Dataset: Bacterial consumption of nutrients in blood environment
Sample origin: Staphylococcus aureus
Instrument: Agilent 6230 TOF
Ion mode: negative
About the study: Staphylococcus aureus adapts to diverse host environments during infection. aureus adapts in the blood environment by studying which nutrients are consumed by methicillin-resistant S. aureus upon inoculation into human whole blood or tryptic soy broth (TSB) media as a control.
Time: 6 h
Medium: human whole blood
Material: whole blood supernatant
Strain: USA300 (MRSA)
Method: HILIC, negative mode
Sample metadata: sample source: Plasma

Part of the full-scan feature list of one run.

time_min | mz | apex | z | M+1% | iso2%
4.99 | 296.898 | 7.6e3 | - | - | -
4.99 | 215.922 | 7.0e3 | - | - | -
4.99 | 553.155 | 6.8e3 | - | - | -
4.99 | 134.029 | 6.6e3 | - | - | -
4.99 | 281.092 | 6.4e3 | - | - | -
4.99 | 245.109 | 6.1e3 | - | - | -
5.01 | 440.117 | 1.5e4 | 1 | 31 | -
5.01 | 339.062 | 1.4e4 | - | - | -
5.01 | 232.058 | 1.2e4 | - | - | -
5.01 | 364.102 | 1.2e4 | - | - | -
5.01 | 426.183 | 1.1e4 | - | - | -
5.01 | 299.925 | 8.0e3 | - | - | -
5.01 | 259.126 | 7.6e3 | - | - | -
5.01 | 191.985 | 6.6e3 | - | - | -
5.03 | 369.920 | 1.0e4 | - | - | -
5.03 | 333.066 | 8.6e3 | - | - | -
5.03 | 374.908 | 6.7e3 | - | - | -
5.03 | 283.072 | 6.1e3 | - | - | -
5.04 | 195.025 | 3.0e4 | - | - | -
5.04 | 263.069 | 2.5e4 | - | - | -
5.04 | 276.921 | 2.3e4 | - | - | -
5.04 | 271.067 | 2.0e4 | - | - | -
5.04 | 189.990 | 1.9e4 | - | - | -
5.04 | 289.959 | 1.8e4 | - | - | -
5.04 | 238.933 | 1.4e4 | - | - | -
5.04 | 288.062 | 1.4e4 | - | - | -
5.04 | 270.058 | 1.2e4 | - | - | -
5.04 | 401.113 | 9.3e3 | - | - | -
5.04 | 407.045 | 8.0e3 | - | - | -
5.04 | 418.089 | 6.9e3 | - | - | -
5.06 | 306.020 | 1.3e4 | - | - | -
5.06 | 348.166 | 1.2e4 | - | - | -
5.06 | 308.001 | 8.6e3 | - | - | -
5.06 | 257.046 | 8.4e3 | - | - | -
5.06 | 174.017 | 7.9e3 | - | - | -
5.08 | 200.021 | 2.5e4 | - | - | -
5.08 | 268.007 | 2.4e4 | - | - | -
5.08 | 317.922 | 2.0e4 | - | - | -
5.08 | 176.050 | 1.8e4 | - | - | -
5.08 | 369.061 | 7.7e3 | - | - | -
5.08 | 428.132 | 7.5e3 | - | - | -
5.08 | 368.035 | 6.3e3 | - | - | -
5.09 | 294.920 | 2.8e4 | - | - | -
5.09 | 88.040 | 2.6e4 | - | - | -
5.09 | 293.936 | 2.4e4 | - | - | -
5.09 | 319.918 | 2.1e4 | 1 | 25 | 33
5.09 | 174.075 | 1.6e4 | - | - | -
5.09 | 190.067 | 1.2e4 | - | - | -
5.09 | 426.187 | 1.1e4 | - | - | -
5.09 | 323.053 | 9.2e3 | - | - | -
5.09 | 299.054 | 9.2e3 | - | - | -
5.09 | 174.015 | 9.0e3 | - | - | -
5.09 | 309.989 | 6.5e3 | - | - | -
5.11 | 191.019 | 3.0e4 | - | - | -
5.11 | 230.007 | 1.5e4 | - | - | -
5.11 | 310.096 | 1.2e4 | - | - | -
5.11 | 1049.720 | 1.2e4 | 1 | 62 | -
5.11 | 137.008 | 1.1e4 | - | - | -
5.11 | 317.074 | 9.4e3 | - | - | -
5.11 | 111.013 | 7.0e3 | - | - | -
5.13 | 231.934 | 1.7e4 | - | - | -
5.13 | 425.171 | 1.7e4 | - | - | -
5.13 | 262.056 | 1.4e4 | - | - | -
5.13 | 238.938 | 1.4e4 | - | - | -
5.13 | 373.098 | 1.3e4 | - | - | -
5.13 | 242.042 | 1.2e4 | - | - | -
5.13 | 124.979 | 9.7e3 | - | - | -
5.13 | 90.123 | 7.5e3 | - | - | -
5.13 | 241.057 | 6.6e3 | - | - | -
5.13 | 177.060 | 6.5e3 | - | - | -
5.14 | 180.064 | 2.5e4 | - | - | -
5.14 | 346.077 | 1.8e4 | - | - | -
5.14 | 210.070 | 1.3e4 | - | - | -
5.14 | 174.977 | 1.0e4 | - | - | -
5.14 | 417.075 | 9.2e3 | - | - | -
5.14 | 573.489 | 8.9e3 | - | - | -
5.14 | 424.094 | 7.4e3 | - | - | -
5.14 | 369.082 | 7.3e3 | - | - | -
5.16 | 278.122 | 2.9e4 | - | - | -
5.16 | 763.476 | 2.8e4 | 1 | 33 | -
5.16 | 164.070 | 2.7e4 | - | - | -
5.16 | 343.107 | 1.9e4 | - | - | -
5.16 | 239.058 | 1.8e4 | - | - | -
5.16 | 308.098 | 1.8e4 | - | - | -
5.16 | 238.018 | 1.6e4 | - | - | -
5.16 | 575.326 | 1.5e4 | - | - | -
5.16 | 267.083 | 1.4e4 | - | - | -
5.16 | 349.100 | 1.3e4 | - | - | -
5.16 | 350.920 | 1.3e4 | - | - | -
5.16 | 394.107 | 1.2e4 | - | - | -
5.16 | 384.031 | 1.1e4 | - | - | -
5.16 | 451.112 | 9.6e3 | - | - | -
5.16 | 103.001 | 9.2e3 | - | - | -
5.16 | 238.083 | 8.6e3 | - | - | -
5.16 | 220.071 | 8.1e3 | - | - | -
5.16 | 207.008 | 7.4e3 | - | - | -
5.16 | 627.551 | 6.5e3 | - | - | -
5.16 | 801.563 | 6.2e3 | - | - | -
5.16 | 400.140 | 6.1e3 | - | - | -
5.16 | 1002.627 | 6.0e3 | - | - | -
5.16 | 373.998 | 6.0e3 | - | - | -
5.18 | 383.124 | 2.4e4 | - | - | -
5.18 | 461.213 | 2.2e4 | - | - | -
5.18 | 204.005 | 2.0e4 | - | - | -
5.18 | 326.179 | 2.0e4 | - | - | -
5.18 | 485.259 | 2.0e4 | - | - | -
5.18 | 512.272 | 1.9e4 | - | - | -
5.18 | 254.958 | 1.7e4 | - | - | -
5.18 | 279.991 | 1.2e4 | - | - | -
5.18 | 463.214 | 1.1e4 | - | - | -
5.18 | 472.230 | 1.1e4 | - | - | -
5.18 | 550.206 | 1.0e4 | - | - | -
5.18 | 342.109 | 9.9e3 | - | - | -
5.18 | 128.034 | 9.3e3 | - | - | -
5.18 | 486.251 | 9.1e3 | - | - | -
5.18 | 117.019 | 8.2e3 | - | - | -
5.18 | 534.254 | 7.7e3 | - | - | -
5.18 | 122.970 | 7.5e3 | - | - | -
5.18 | 129.020 | 7.2e3 | - | - | -
5.18 | 513.259 | 6.7e3 | - | - | -
5.18 | 372.097 | 6.6e3 | - | - | -
5.18 | 410.156 | 6.5e3 | - | - | -
5.18 | 298.080 | 6.4e3 | - | - | -
5.18 | 855.600 | 6.3e3 | - | - | -
5.19 | 407.143 | 3.6e4 | - | - | -
5.19 | 245.112 | 3.2e4 | - | - | -
5.19 | 523.230 | 2.3e4 | - | - | -
5.19 | 539.234 | 2.2e4 | - | - | -
5.19 | 231.093 | 2.0e4 | - | - | -
5.19 | 302.063 | 1.9e4 | - | - | -
5.19 | 102.055 | 1.6e4 | - | - | -
5.19 | 448.224 | 1.3e4 | - | - | -
5.19 | 130.955 | 1.2e4 | - | - | -
5.19 | 379.165 | 1.1e4 | - | - | -
5.19 | 517.252 | 1.1e4 | - | - | -
5.19 | 442.188 | 1.0e4 | - | - | -
5.19 | 629.380 | 8.1e3 | - | - | -
5.19 | 360.131 | 7.5e3 | - | - | -
5.19 | 747.540 | 7.4e3 | 1 | 70 | -
5.19 | 265.136 | 6.5e3 | - | - | -
5.21 | 195.052 | 2.4e4 | - | - | -
5.21 | 247.968 | 1.8e4 | - | - | -
5.21 | 138.860 | 9.2e3 | - | - | -
5.21 | 157.977 | 8.5e3 | - | - | -
5.21 | 439.070 | 6.6e3 | - | - | -
5.23 | 175.047 | 3.1e4 | - | - | -
5.23 | 224.950 | 2.9e4 | - | - | -
5.23 | 236.016 | 2.2e4 | - | - | -
5.23 | 677.543 | 1.8e4 | 1 | 45 | -
5.23 | 337.062 | 1.5e4 | - | - | -
5.23 | 103.976 | 1.2e4 | - | - | -
5.23 | 322.015 | 1.1e4 | - | - | -
5.23 | 153.973 | 9.1e3 | - | - | -
5.23 | 757.418 | 7.5e3 | - | - | -
5.24 | 218.963 | 2.7e4 | - | - | -
5.24 | 160.954 | 2.1e4 | - | - | -
5.24 | 330.121 | 2.0e4 | - | - | -
5.24 | 174.955 | 1.8e4 | - | - | -
5.24 | 202.968 | 1.7e4 | - | - | -
5.24 | 150.036 | 1.4e4 | - | - | -
5.24 | 439.979 | 1.2e4 | - | - | -
5.24 | 220.070 | 1.2e4 | - | - | -
5.24 | 1053.623 | 8.7e3 | - | - | -
5.24 | 196.042 | 7.7e3 | - | - | -
5.26 | 257.061 | 3.1e4 | - | - | -
5.26 | 206.959 | 3.0e4 | - | - | -
5.26 | 104.034 | 3.0e4 | - | - | -
5.26 | 283.158 | 2.4e4 | - | - | -
5.26 | 217.116 | 1.9e4 | - | - | -
5.26 | 314.170 | 1.9e4 | - | - | -
5.26 | 240.013 | 1.6e4 | - | - | -
5.26 | 391.209 | 1.5e4 | - | - | -
5.26 | 65.999 | 1.5e4 | - | - | -
5.26 | 225.062 | 1.4e4 | - | - | -
5.26 | 830.577 | 1.3e4 | - | - | -
5.26 | 561.391 | 1.1e4 | 1 | 46 | -
5.26 | 449.260 | 1.1e4 | - | - | -
5.26 | 643.413 | 1.0e4 | 1 | 52 | -
5.26 | 126.055 | 9.9e3 | - | - | -
5.26 | 412.126 | 9.6e3 | - | - | -
5.26 | 240.089 | 9.6e3 | - | - | -
5.26 | 831.457 | 9.5e3 | - | - | -
5.26 | 579.381 | 8.5e3 | - | - | -
5.26 | 230.115 | 6.9e3 | - | - | -
5.28 | 86.987 | 3.0e4 | - | - | -
5.28 | 136.983 | 2.8e4 | - | - | -
5.28 | 255.128 | 2.8e4 | - | - | -
5.28 | 403.262 | 2.8e4 | 1 | 27 | -
5.28 | 560.274 | 2.7e4 | - | - | -
5.28 | 328.184 | 1.9e4 | - | - | -
5.28 | 177.065 | 1.7e4 | - | - | -
5.28 | 201.051 | 1.6e4 | - | - | -
5.28 | 298.131 | 1.5e4 | - | - | -
5.28 | 939.627 | 1.4e4 | 1 | 80 | -
5.28 | 250.128 | 1.4e4 | - | - | -
5.28 | 561.266 | 1.2e4 | - | - | -
5.28 | 493.234 | 1.2e4 | - | - | -
5.28 | 306.918 | 1.1e4 | - | - | -
5.28 | 576.400 | 1.1e4 | - | - | -
5.28 | 374.905 | 1.0e4 | - | - | -
5.28 | 383.221 | 9.7e3 | - | - | -
5.28 | 88.039 | 9.6e3 | - | - | -
5.28 | 515.387 | 9.6e3 | - | - | -
5.28 | 609.556 | 9.6e3 | - | - | -
5.28 | 98.906 | 8.5e3 | - | - | -
5.28 | 363.170 | 8.4e3 | - | - | -
5.28 | 431.029 | 7.6e3 | - | - | -
5.28 | 816.551 | 7.4e3 | - | - | -
5.28 | 623.443 | 6.2e3 | - | - | -
5.29 | 158.056 | 2.9e4 | - | - | -
5.29 | 162.075 | 2.6e4 | - | - | -
5.29 | 865.518 | 2.6e4 | 1 | 57 | -
5.29 | 238.030 | 2.0e4 | - | - | -
5.29 | 109.051 | 1.4e4 | - | - | -
5.29 | 442.893 | 1.0e4 | - | - | -
5.29 | 250.964 | 7.9e3 | - | - | -
5.29 | 171.058 | 6.1e3 | - | - | -
5.33 | 155.873 | 6.6e3 | - | - | -
5.33 | 157.871 | 6.2e3 | - | - | -
5.34 | 84.008 | 6.2e3 | - | - | -
5.36 | 1035.795 | 6.8e3 | - | - | -
5.38 | 711.873 | 7.0e3 | - | - | -
5.39 | 589.900 | 1.8e4 | - | - | -
5.39 | 136.987 | 8.1e3 | - | - | -
5.39 | 522.914 | 7.8e3 | - | - | -
5.39 | 779.859 | 7.2e3 | - | - | -
5.41 | 578.868 | 1.2e4 | - | - | -
5.44 | 658.889 | 6.9e3 | - | - | -
5.46 | 1065.918 | 1.7e4 | - | - | -
5.46 | 1155.463 | 6.3e3 | - | - | -
5.49 | 894.839 | 3.0e4 | - | - | -
5.49 | 622.890 | 2.8e4 | 1 | 17 | -
5.49 | 657.888 | 2.0e4 | - | - | -
5.49 | 1178.128 | 7.9e3 | - | - | -
5.49 | 580.866 | 6.0e3 | - | - | -
5.51 | 826.852 | 3.3e4 | - | - | -
5.51 | 1030.814 | 2.5e4 | 1 | 24 | -
5.54 | 962.826 | 2.8e4 | - | - | -
5.54 | 1166.789 | 2.0e4 | 1 | 33 | -
5.54 | 1110.135 | 6.8e3 | - | - | -
5.54 | 895.844 | 6.5e3 | - | - | -
5.54 | 726.877 | 6.3e3 | - | - | -
5.54 | 1042.147 | 6.2e3 | - | - | -
5.56 | 1098.801 | 2.4e4 | 1 | 26 | -
5.56 | 793.863 | 1.8e4 | - | - | -
5.58 | 951.503 | 6.7e3 | - | - | -
5.59 | 758.864 | 3.3e4 | 1 | 18 | -
5.59 | 725.376 | 1.2e4 | - | - | -
5.59 | 997.325 | 1.1e4 | 2 | 88 | -
5.61 | 568.361 | 6.7e3 | - | - | -
5.61 | 1019.488 | 6.5e3 | - | - | -
5.61 | 963.834 | 6.2e3 | - | - | -
5.61 | 301.063 | 6.1e3 | - | - | -
5.63 | 690.877 | 3.5e4 | - | - | -
5.66 | 827.357 | 1.1e4 | - | - | -
5.66 | 1087.477 | 6.4e3 | - | - | -
5.68 | 111.858 | 7.4e3 | - | - | -
5.68 | 554.903 | 7.4e3 | - | - | -
5.71 | 861.854 | 1.4e4 | - | - | -
5.71 | 453.925 | 1.3e4 | - | - | -
5.71 | 1178.117 | 6.1e3 | - | - | -
5.74 | 250.964 | 6.3e3 | - | - | -
5.78 | 564.330 | 7.4e3 | - | - | -
5.81 | 623.405 | 7.9e3 | - | - | -
5.83 | 1152.210 | 1.1e4 | 1 | 45 | -
5.83 | 948.252 | 1.0e4 | 1 | 40 | -
5.83 | 1084.224 | 9.7e3 | 1 | 46 | -
5.83 | 212.964 | 6.0e3 | - | - | -
5.84 | 540.329 | 1.9e4 | 1 | 32 | -
5.84 | 608.316 | 1.7e4 | 1 | 39 | -
5.84 | 676.304 | 1.5e4 | 1 | 35 | -
5.84 | 744.291 | 1.4e4 | 1 | 34 | -
5.84 | 880.265 | 1.0e4 | 1 | 47 | -
5.84 | 1016.238 | 9.8e3 | 1 | 39 | -
5.86 | 812.278 | 1.2e4 | 1 | 40 | -
5.93 | 929.842 | 1.1e4 | - | - | -
5.96 | 212.967 | 7.0e3 | - | - | -
5.98 | 240.085 | 6.0e3 | - | - | -
5.99 | 725.876 | 1.7e4 | - | - | -
5.99 | 1065.311 | 1.1e4 | - | - | -
5.99 | 126.987 | 7.5e3 | - | - | -
5.99 | 704.336 | 7.4e3 | - | - | -
5.99 | 745.866 | 7.0e3 | - | - | -
5.99 | 636.349 | 6.1e3 | - | - | -
6.01 | 1133.298 | 9.1e3 | 2 | 97 | -
6.01 | 1035.797 | 6.3e3 | - | - | -
6.03 | 929.338 | 1.1e4 | - | - | -
6.03 | 1167.295 | 9.9e3 | - | - | -
6.03 | 88.003 | 6.4e3 | - | - | -
6.03 | 362.939 | 6.3e3 | - | - | -
6.04 | 895.345 | 1.1e4 | - | - | -
6.04 | 861.350 | 1.1e4 | - | - | -
6.04 | 1031.320 | 1.1e4 | 1 | 25 | -
6.04 | 568.362 | 7.0e3 | - | - | -
6.04 | 1119.777 | 6.4e3 | - | - | -
6.06 | 963.333 | 1.1e4 | - | - | -
6.09 | 1065.902 | 1.5e4 | - | - | -
6.09 | 1099.308 | 9.8e3 | - | - | -
6.09 | 133.922 | 7.3e3 | - | - | -
6.11 | 793.866 | 1.5e4 | - | - | -
6.11 | 759.371 | 1.1e4 | - | - | -
6.11 | 301.066 | 8.2e3 | - | - | -
6.13 | 1037.998 | 7.7e3 | - | - | -
6.14 | 1162.787 | 6.1e3 | - | - | -
6.16 | 793.363 | 1.2e4 | - | - | -
6.18 | 623.416 | 7.2e3 | - | - | -
6.19 | 212.963 | 6.8e3 | - | - | -
6.19 | 105.959 | 6.2e3 | - | - | -
6.21 | 564.331 | 6.8e3 | - | - | -
6.21 | 340.235 | 6.1e3 | - | - | -
6.23 | 218.947 | 1.9e4 | - | - | -
6.23 | 719.859 | 7.7e3 | - | - | -
6.24 | 632.318 | 6.5e3 | - | - | -
6.26 | 212.966 | 7.8e3 | - | - | -
6.26 | 1022.447 | 7.0e3 | - | - | -
6.26 | 541.333 | 6.9e3 | - | - | -
6.28 | 676.304 | 1.5e4 | 1 | 40 | -
6.28 | 744.291 | 1.5e4 | 1 | 36 | -
6.28 | 880.266 | 1.2e4 | 1 | 41 | -
6.28 | 1016.237 | 1.0e4 | 1 | 41 | -
6.28 | 948.252 | 1.0e4 | 1 | 40 | -
6.28 | 691.383 | 1.0e4 | - | - | -
6.28 | 1152.211 | 9.6e3 | 1 | 44 | -
6.28 | 1084.221 | 9.4e3 | - | - | -
6.28 | 136.987 | 8.0e3 | - | - | -
6.28 | 240.086 | 6.6e3 | - | - | -
6.29 | 339.231 | 1.9e4 | - | - | -
6.29 | 608.317 | 1.7e4 | 1 | 34 | -
6.29 | 120.037 | 6.9e3 | - | - | -
6.31 | 540.329 | 2.3e4 | - | - | -
6.31 | 812.278 | 1.1e4 | 1 | 39 | -
6.33 | 590.901 | 8.0e3 | - | - | -
6.33 | 847.847 | 7.3e3 | - | - | -
6.33 | 182.982 | 7.2e3 | - | - | -
6.33 | 198.013 | 6.7e3 | - | - | -
6.34 | 713.472 | 2.2e4 | 1 | 42 | 43
6.34 | 1017.815 | 7.6e3 | - | - | -
6.34 | 1051.808 | 7.2e3 | 2 | 63 | -
6.34 | 740.493 | 6.1e3 | 1 | 64 | -
6.36 | 855.833 | 8.3e3 | - | - | -
6.38 | 657.388 | 9.7e3 | - | - | -
6.38 | 301.064 | 8.0e3 | - | - | -
6.39 | 949.828 | 7.8e3 | - | - | -
6.39 | 1085.803 | 7.3e3 | - | - | -
6.41 | 787.845 | 8.4e3 | - | - | -
6.43 | 915.834 | 7.6e3 | - | - | -
6.43 | 677.879 | 6.6e3 | - | - | -
6.43 | 794.865 | 6.1e3 | - | - | -
6.44 | 889.826 | 1.0e4 | - | - | -
6.44 | 821.839 | 8.1e3 | 1 | 58 | -
6.44 | 1119.787 | 8.0e3 | - | - | -
6.44 | 881.841 | 7.3e3 | - | - | -
6.44 | 1019.483 | 7.3e3 | - | - | -
6.46 | 957.815 | 9.0e3 | - | - | -
6.46 | 753.852 | 8.9e3 | - | - | -
6.46 | 983.821 | 7.9e3 | - | - | -
6.46 | 1187.783 | 7.3e3 | - | - | -
6.48 | 1065.808 | 9.3e3 | - | - | -
6.48 | 1153.790 | 7.8e3 | - | - | -
6.49 | 1065.921 | 2.1e4 | 1 | 34 | -
6.49 | 218.940 | 1.2e4 | - | - | -
6.49 | 1127.784 | 8.7e3 | 1 | 54 | -
6.49 | 1059.796 | 8.5e3 | - | - | -
6.49 | 813.853 | 8.3e3 | - | - | -
6.49 | 623.409 | 7.8e3 | - | - | -
6.49 | 651.871 | 7.5e3 | - | - | -
6.51 | 510.880 | 1.0e4 | - | - | -
6.51 | 1093.791 | 9.1e3 | - | - | -
6.51 | 1161.785 | 8.8e3 | - | - | -
6.51 | 923.820 | 8.7e3 | - | - | -
6.53 | 521.912 | 1.8e4 | - | - | -
6.53 | 1025.803 | 1.1e4 | 1 | 53 | -
6.53 | 685.864 | 8.7e3 | - | - | -
6.54 | 385.937 | 1.4e4 | - | - | -
6.54 | 991.808 | 8.3e3 | - | - | -
6.54 | 1195.772 | 7.6e3 | - | - | -
6.54 | 617.877 | 6.4e3 | 1 | 47 | -
6.54 | 958.816 | 6.0e3 | - | - | -
6.56 | 1106.791 | 1.5e4 | 1 | 37 | -
6.56 | 454.927 | 7.1e3 | - | - | -
6.56 | 1107.299 | 6.2e3 | 2 | 89 | -
6.59 | 1021.607 | 9.8e3 | - | - | -
6.59 | 1035.804 | 8.1e3 | - | - | -
6.59 | 111.856 | 7.2e3 | - | - | -
6.61 | 1162.780 | 6.0e3 | - | - | -
6.63 | 1174.780 | 1.4e4 | - | - | -
6.63 | 1140.781 | 1.1e4 | - | - | -
6.63 | 1073.304 | 6.9e3 | - | - | -
6.63 | 1005.317 | 6.3e3 | - | - | -
6.63 | 1067.785 | 6.0e3 | - | - | -
6.64 | 834.843 | 1.8e4 | 1 | 28 | -
6.64 | 1072.793 | 1.1e4 | 1 | 39 | -
6.66 | 1038.803 | 1.5e4 | 1 | 36 | -
6.66 | 1135.773 | 6.6e3 | - | - | -
6.66 | 835.351 | 6.5e3 | 2 | 75 | -
6.68 | 698.869 | 2.1e4 | - | - | -
6.68 | 970.817 | 1.7e4 | - | - | -
6.68 | 902.829 | 1.6e4 | - | - | -
6.68 | 1101.776 | 7.0e3 | - | - | -
6.68 | 562.896 | 6.7e3 | - | - | -
